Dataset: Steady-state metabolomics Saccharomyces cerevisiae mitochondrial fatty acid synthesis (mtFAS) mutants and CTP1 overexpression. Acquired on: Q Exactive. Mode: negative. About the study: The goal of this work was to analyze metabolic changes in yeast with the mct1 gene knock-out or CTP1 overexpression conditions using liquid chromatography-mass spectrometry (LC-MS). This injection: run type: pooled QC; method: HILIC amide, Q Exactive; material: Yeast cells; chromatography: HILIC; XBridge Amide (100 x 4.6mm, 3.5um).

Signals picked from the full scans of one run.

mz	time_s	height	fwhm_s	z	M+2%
215.069	184	1.7e6	9	-	-
156.032	184	1.3e6	4	-	-
133.016	184	1.1e6	2	-	-
136.892	184	2.8e6	1	-	-
134.895	187	8.3e6	1	-	-
136.892	187	2.6e6	1	-	-
149.061	187	1.6e6	8	-	-
82.030	187	6.4e6	5	-	-
106.045	187	3.1e6	1	-	-
82.041	189	5.0e6	2	-	-
131.072	190	1.3e6	7	-	-
130.046	190	3.0e6	33	-	-
147.057	190	1.8e6	55	-	-
82.041	191	5.3e6	3	-	-
121.060	191	2.2e6	27	-	-
187.099	191	1.6e6	38	-	-
136.892	192	2.5e6	2	-	-
131.041	192	1.7e6	7	-	-
186.067	192	1.5e6	38	-	-
93.046	193	1.4e6	62	-	-
339.088	193	1.9e6	10	-	-
199.099	193	1.4e6	24	-	-
506.325	193	1.3e6	7	-	-
342.088	194	6.7e6	6	1	-
136.892	194	5.7e6	2	-	-
82.041	194	5.6e6	3	-	-
255.100	194	2.6e6	20	-	-
218.105	194	1.9e6	24	-	-
244.084	194	1.6e6	36	-	-
332.059	194	1.4e6	7	-	-
246.100	194	1.2e6	8	-	-
188.083	194	1.5e6	17	-	-
204.053	194	1.1e6	6	-	-
145.016	194	1.8e6	3	-	-
130.029	194	1.4e6	8	-	-
180.078	194	1.4e6	33	-	-
176.083	195	2.6e6	30	-	-
269.116	195	1.9e6	9	-	-
242.105	195	2.1e6	38	-	-
178.062	195	2.4e6	36	-	-
356.103	195	1.3e6	6	-	-
265.084	195	1.3e6	3	-	-
279.100	195	1.1e6	8	-	-
183.068	195	8.0e6	63	-	-
189.078	195	7.1e6	45	-	-
187.063	195	6.9e6	55	-	-
160.052	195	6.8e6	55	-	-
177.078	195	6.3e6	48	1	-
216.089	195	4.5e6	38	-	-
115.031	195	4.3e6	40	-	-
228.089	195	4.3e6	28	-	-
201.078	195	4.1e6	38	1	14
158.036	195	3.9e6	9	-	-
230.105	195	2.5e6	23	-	-
164.083	195	2.3e6	39	-	-
149.036	195	1.8e6	19	-	-
217.073	195	1.6e6	43	-	-
218.068	195	1.4e6	18	-	-
103.018	195	1.3e6	8	-	-
136.892	196	8.0e6	1	-	-
85.004	196	4.5e6	111	-	-
135.895	196	2.5e6	1	-	-
87.009	196	2.2e6	16	-	-
112.986	196	2.1e6	2	-	-
135.971	196	2.1e6	1	-	-
149.055	197	1.2e6	35	-	-
106.049	197	1.1e6	11	-	-
257.079	197	1.1e6	15	-	-
494.252	197	1.1e6	8	-	-
138.068	198	3.5e6	54	-	-
82.041	198	6.1e6	4	-	-
106.046	198	1.4e6	4	-	-
136.892	198	4.7e6	2	-	-
82.041	200	5.2e6	1	-	-
215.094	200	1.9e6	28	-	-
160.088	200	1.2e6	28	-	-
154.062	200	1.1e6	23	-	-
123.057	201	8.3e6	69	1	13
82.030	201	7.3e6	2	-	-
156.057	201	7.0e6	63	-	-
110.036	201	5.7e6	38	-	-
119.062	201	4.0e6	58	-	-
135.057	201	3.4e6	61	-	-
111.020	201	3.2e6	29	-	-
165.078	201	2.5e6	71	-	-
117.046	201	2.4e6	40	-	-
97.041	201	2.3e6	52	-	-
129.034	201	2.0e6	11	-	-
151.052	201	1.8e6	54	-	-
139.052	201	1.8e6	39	-	-
94.030	201	1.6e6	28	-	-
92.014	201	1.4e6	4	-	-
121.056	201	1.3e6	5	-	-
192.078	201	1.2e6	20	-	-
127.052	201	1.2e6	19	-	-
95.062	201	1.1e6	20	-	-
108.057	201	4.5e6	41	-	-
158.073	201	4.1e6	66	-	-
81.046	201	3.8e6	32	-	-
98.036	201	1.2e6	21	-	-
134.047	202	7.9e6	1	-	-
478.294	202	2.6e6	9	-	-
134.047	203	5.3e6	2	-	-
807.502	203	1.2e6	24	-	-
136.892	203	4.0e6	1	-	-
135.895	203	1.4e6	3	-	-
82.030	204	5.6e6	2	-	-
106.037	204	2.2e6	2	-	-
114.937	205	1.4e6	2	-	-
118.005	205	2.0e6	5	-	-
131.041	205	2.0e6	5	-	-
124.015	205	1.5e6	2	-	-
145.016	205	1.4e6	4	-	-
133.016	205	1.3e6	2	-	-
166.062	206	2.3e6	33	-	-
122.073	206	1.5e6	12	-	-
179.058	206	1.8e6	57	-	-
82.041	206	6.0e6	4	-	-
193.073	207	1.5e6	29	-	-
124.056	208	1.1e6	9	-	-
82.041	208	5.2e6	2	-	-
106.038	208	3.3e6	2	-	-
106.037	208	3.1e6	2	-	-
131.041	208	1.4e6	1	-	-
82.030	209	6.0e6	2	-	-
121.028	210	3.5e6	10	-	-
121.056	210	1.3e6	4	-	-
82.030	210	5.2e6	2	-	-
106.037	212	1.6e6	2	-	-
106.046	212	1.3e6	7	-	-
114.020	212	1.3e6	10	-	-
106.045	212	2.9e6	2	-	-
136.892	214	4.8e6	1	-	-
131.062	215	1.8e6	51	-	-
82.030	215	5.1e6	2	-	-
82.030	217	6.1e6	2	-	-
82.041	217	5.7e6	4	-	-
131.041	217	2.5e6	2	-	-
134.895	219	8.1e6	3	-	-
106.045	219	3.1e6	1	-	-
136.892	219	2.5e6	3	-	-
106.037	219	1.8e6	2	-	-
175.099	220	1.3e6	2	-	-
82.030	221	6.4e6	1	-	-
81.046	221	3.3e6	9	-	-
121.028	221	2.9e6	4	-	-
108.040	221	2.5e6	8	-	-
131.041	221	2.4e6	2	-	-
97.005	221	1.9e6	4	-	-
118.005	221	1.8e6	3	-	-
124.015	221	1.4e6	3	-	-
82.030	222	6.4e6	4	-	-
82.041	222	5.1e6	3	-	-
150.056	224	1.4e6	12	-	-
82.041	225	5.4e6	1	-	-
133.056	225	1.9e6	5	-	-
121.056	225	1.4e6	5	-	-
133.016	225	1.2e6	2	-	-
168.067	226	2.3e6	9	-	-
82.041	226	5.1e6	3	-	-
106.046	227	1.9e6	13	-	-
145.016	227	1.6e6	3	-	-
106.005	227	1.3e6	4	-	-
101.000	227	1.2e6	4	-	-
82.030	228	5.5e6	2	-	-
81.046	228	3.5e6	15	-	-
82.030	230	5.8e6	5	-	-
82.041	230	5.7e6	3	-	-
136.892	230	8.4e6	1	-	-
135.895	230	3.5e6	1	-	-
82.041	232	4.7e6	1	-	-
91.034	232	1.5e6	4	-	-
82.041	234	4.7e6	5	-	-
97.005	234	2.3e6	1	-	-
108.021	234	3.7e6	2	-	-
117.021	234	2.9e6	1	-	-
121.028	234	2.6e6	1	-	-
131.041	234	2.6e6	3	-	-
135.895	235	7.6e6	2	-	-
169.834	235	4.7e6	2	-	-
167.837	235	3.8e6	2	-	-
137.892	235	2.3e6	2	-	-
171.832	235	1.9e6	2	-	-
132.868	235	3.8e6	2	-	-
132.900	235	3.4e6	2	-	-
82.030	236	4.7e6	2	-	-
114.010	238	1.2e6	2	-	-
135.895	238	6.2e6	1	-	-
153.869	238	5.1e6	1	-	-
169.834	238	3.4e6	2	-	-
167.837	238	3.3e6	2	-	-
132.868	238	3.2e6	2	-	-
155.866	238	3.2e6	1	-	-
137.892	238	2.2e6	2	-	-
82.041	238	4.3e6	2	-	-
108.902	240	1.3e6	4	-	-
279.111	240	1.4e6	2	-	-
106.045	240	4.0e6	4	-	-
132.040	240	2.9e6	3	1	22
141.021	240	2.8e6	2	-	-
92.029	240	1.2e6	2	-	-
133.016	240	1.2e6	2	-	-
108.040	241	2.5e6	3	-	-
178.074	241	1.2e6	6	-	-
82.041	242	5.3e6	1	-	-
106.038	243	6.2e6	2	-	-
106.046	243	1.4e6	2	-	-
82.030	243	5.0e6	2	-	-
99.020	243	3.3e6	1	-	-
134.899	243	3.2e6	4	-	-
97.005	243	2.1e6	1	-	-
194.906	243	1.9e6	2	-	-
131.041	243	1.8e6	2	-	-
106.037	245	2.2e6	2	-	-
82.030	246	4.4e6	3	-	-
91.034	246	1.5e6	3	-	-
137.892	246	2.5e6	2	-	-
135.895	247	7.0e6	1	-	-
169.834	247	4.0e6	2	-	-
132.868	247	3.8e6	2	-	-
132.901	247	3.0e6	1	-	-
167.837	247	2.9e6	3	-	-
94.925	247	2.5e6	6	-	-
171.832	247	1.9e6	2	-	-
135.971	247	1.7e6	2	-	-
162.843	247	1.3e6	2	-	-
81.046	247	2.6e6	8	-	-
82.041	247	4.3e6	1	-	-
82.030	247	4.1e6	2	-	-
92.928	248	3.2e6	4	-	-
82.041	249	4.4e6	2	-	-
82.030	250	4.2e6	2	-	-
84.029	250	1.8e6	2	-	-
97.005	250	1.7e6	2	-	-
134.899	250	5.1e6	1	-	-
171.832	250	2.1e6	1	-	-
164.840	250	1.1e6	2	-	-
197.808	251	1.8e6	1	-	-
195.811	251	1.5e6	1	-	-
108.902	251	1.9e6	6	-	-
124.015	251	1.6e6	4	-	-
82.041	252	4.0e6	2	-	-
106.037	252	1.3e6	1	-	-
82.041	254	4.9e6	5	-	-
82.030	254	4.6e6	3	-	-
131.041	254	2.7e6	4	-	-
84.029	254	1.6e6	4	-	-
731.028	255	1.2e6	8	-	-
134.899	255	2.6e6	1	-	-
110.899	255	1.4e6	2	-	-
725.425	255	1.9e6	14	-	-
82.030	256	4.0e6	2	-	-
106.038	256	3.4e6	1	-	-
169.834	257	3.9e6	1	-	-
82.041	258	4.0e6	1	-	-
106.045	258	3.6e6	3	-	-
81.046	258	2.3e6	6	-	-
153.869	259	5.6e6	8	-	-
155.866	259	4.0e6	3	-	-
169.834	259	5.5e6	2	-	-
132.901	259	4.1e6	2	-	-
164.840	259	1.3e6	2	-	-
121.056	259	1.3e6	4	-	-
251.105	260	3.0e6	7	-	-
294.111	260	1.4e6	7	-	-
290.116	260	1.2e6	5	-	-
202.110	260	1.2e6	6	-	-
172.843	260	1.2e6	7	-	-
174.840	260	1.2e6	4	-	-
296.126	260	1.1e6	9	-	-
265.121	260	1.1e6	13	-	-
247.014	260	3.0e6	4	-	-
249.011	260	1.2e6	3	-	-
132.868	261	8.1e6	2	-	-
167.837	261	6.1e6	2	-	-
134.899	261	5.0e6	2	-	-
134.865	261	4.6e6	2	-	-
137.892	261	3.2e6	2	-	-
162.843	261	2.4e6	2	-	-
123.902	261	2.1e6	4	-	-
136.863	261	1.8e6	4	-	-
136.896	261	1.8e6	2	-	-
94.005	261	1.2e6	3	-	-
251.079	262	4.0e6	4	-	-
344.111	262	1.2e6	4	-	-
110.036	262	4.9e6	14	-	-
82.030	262	4.6e6	2	-	-
106.045	262	4.2e6	1	-	-
144.044	262	2.4e6	5	-	-
106.046	262	1.9e6	2	-	-
97.005	262	1.7e6	5	-	-
77.014	262	1.6e6	5	-	-
235.074	262	1.6e6	3	-	-
140.002	262	1.4e6	5	-	-
108.034	262	1.3e6	5	-	-
89.015	262	7.6e6	4	1	-
173.047	262	7.5e6	5	-	-
210.079	262	7.0e6	5	-	-
155.037	262	5.6e6	3	1	-
212.094	262	5.4e6	11	1	-
143.037	262	5.2e6	7	1	14
82.041	262	4.8e6	7	-	-
190.074	262	3.7e6	5	-	-
117.021	262	3.3e6	3	-	-
130.046	262	2.9e6	3	-	-
94.041	262	2.3e6	6	-	-
141.021	262	2.2e6	5	-	-
138.031	262	2.1e6	5	-	-
151.063	262	2.1e6	23	-	-
198.042	262	1.5e6	8	-	-
208.063	262	1.5e6	8	-	-
185.071	262	1.5e6	3	-	-
154.041	262	1.3e6	5	-	-
174.031	262	1.2e6	7	-	-
226.093	262	1.2e6	9	-	-
140.047	262	1.1e6	10	-	-
82.030	264	5.1e6	4	-	-
106.038	264	4.0e6	2	-	-
121.028	264	2.9e6	1	-	-
731.027	264	1.3e6	2	-	-
132.868	264	7.4e6	1	-	-
169.834	264	5.9e6	1	-	-
167.837	264	5.2e6	2	-	-
132.901	264	3.8e6	1	-	-
171.832	264	3.4e6	2	-	-
155.866	264	2.8e6	3	-	-
137.892	264	2.6e6	1	-	-
162.843	264	1.6e6	4	-	-
135.971	264	1.3e6	2	-	-
557.321	265	1.8e6	10	-	-
82.041	266	5.3e6	3	-	-
81.046	266	3.0e6	25	-	-
118.005	266	1.9e6	7	-	-
145.016	266	1.4e6	3	-	-
153.869	267	3.3e6	2	-	-
243.064	267	2.8e6	5	-	-
94.925	267	2.2e6	5	-	-
135.895	267	5.2e6	2	-	-
169.834	267	4.1e6	2	-	-
167.837	267	3.7e6	2	-	-
251.079	267	3.4e6	2	-	-
92.928	267	3.0e6	4	-	-
132.901	267	2.5e6	4	-	-
247.014	267	2.4e6	3	-	-
171.832	267	2.1e6	2	-	-
137.892	267	1.8e6	2	-	-
164.840	267	1.2e6	4	-	-
132.868	267	4.6e6	2	-	-
506.325	267	1.4e6	9	1	-
108.021	268	3.8e6	4	-	-
121.028	268	2.5e6	4	-	-
141.021	268	2.3e6	4	-	-
92.014	268	1.4e6	3	-	-
121.056	268	1.3e6	4	-	-
82.041	268	4.7e6	2	-	-
187.082	268	1.7e6	7	-	-
224.058	268	1.2e6	3	-	-
169.834	269	5.5e6	1	-	-
167.837	269	4.6e6	2	-	-
82.030	270	5.0e6	3	-	-
99.020	270	3.8e6	2	-	-
97.005	270	2.2e6	3	-	-
167.837	270	3.6e6	2	-	-
153.869	270	3.2e6	2	-	-
344.112	270	1.5e6	4	-	-
556.318	271	5.3e6	10	-	-
558.314	271	1.7e6	3	1	-
529.289	271	1.2e6	5	-	-
94.925	271	1.7e6	3	-	-
135.895	271	5.5e6	2	1	29
132.868	271	4.3e6	2	-	-
169.834	271	4.2e6	2	-	-
132.900	271	2.2e6	2	-	-
528.286	272	3.6e6	10	-	-
530.283	274	1.2e6	3	-	-
135.895	275	4.6e6	1	-	-
169.834	275	3.0e6	2	-	-
82.030	276	5.8e6	6	-	-
108.021	276	4.1e6	3	-	-
156.057	276	6.1e6	22	-	-
82.041	276	4.8e6	5	-	-
110.036	276	4.8e6	8	-	-
130.046	276	2.9e6	10	-	-
144.021	276	2.0e6	5	-	-
176.058	276	1.9e6	6	-	-
249.089	276	1.8e6	9	1	-
134.040	276	1.6e6	5	-	-
199.082	276	1.5e6	4	-	-
133.056	276	1.3e6	5	-	-
216.053	276	1.2e6	8	-	-
108.034	276	1.1e6	4	-	-
270.111	277	1.1e6	4	-	-
566.346	277	1.8e6	1	-	-
102.010	278	2.1e6	2	-	-
124.015	278	1.9e6	2	-	-
145.016	278	1.5e6	2	-	-
80.002	278	1.1e6	4	-	-
120.021	278	6.2e6	2	-	-
117.021	278	4.0e6	2	-	-
121.028	278	3.2e6	2	-	-
